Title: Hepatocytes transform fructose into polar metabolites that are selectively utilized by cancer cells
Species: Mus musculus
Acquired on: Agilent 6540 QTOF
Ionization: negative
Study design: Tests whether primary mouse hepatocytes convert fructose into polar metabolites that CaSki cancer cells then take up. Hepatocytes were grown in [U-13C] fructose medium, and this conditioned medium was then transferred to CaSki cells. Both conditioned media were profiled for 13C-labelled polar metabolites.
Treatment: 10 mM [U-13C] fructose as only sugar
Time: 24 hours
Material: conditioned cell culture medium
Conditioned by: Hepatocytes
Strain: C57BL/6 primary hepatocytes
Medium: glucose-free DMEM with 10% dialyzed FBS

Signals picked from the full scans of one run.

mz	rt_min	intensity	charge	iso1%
347.889	3.67	2.1e4	-	-
1116.651	3.67	3.4e3	-	-
579.815	3.70	3.5e3	-	-
559.819	3.72	4.7e3	-	-
1036.663	3.74	7.1e3	-	-
791.745	3.74	3.4e3	-	-
367.886	3.75	1.9e4	-	-
1014.680	3.75	4.7e3	-	-
632.797	3.75	4.6e3	-	-
771.749	3.75	3.7e3	-	-
665.783	3.77	5.2e3	-	-
685.779	3.79	5.2e3	-	-
930.698	3.82	1.2e4	1	15
738.762	3.82	4.5e3	1	21
401.877	3.82	4.4e3	-	-
553.949	4.05	5.0e3	-	-
283.167	4.07	4.9e3	1	20
487.977	4.07	4.1e3	-	-
593.945	4.07	3.8e3	-	-
130.089	4.09	3.4e5	1	7
170.082	4.09	1.3e4	1	11
214.073	4.10	1.3e4	1	14
195.045	4.34	3.7e3	-	-
685.780	4.34	3.2e3	-	-
162.080	4.37	5.2e3	-	-
194.991	4.52	3.4e3	-	-
149.997	4.54	2.6e4	-	-
170.082	4.55	1.0e4	-	-
130.089	4.59	3.3e5	1	7
553.950	4.59	4.0e3	-	-
214.073	4.62	9.9e3	1	16
283.168	4.62	4.6e3	1	18
487.977	4.62	3.2e3	-	-
244.988	4.65	4.2e3	-	-
168.965	4.72	3.1e3	-	-
103.041	4.74	4.8e3	-	-
148.046	4.95	3.3e3	-	-
123.904	4.97	5.3e3	-	-
125.902	4.99	3.8e3	-	-
348.873	5.02	6.1e3	-	-
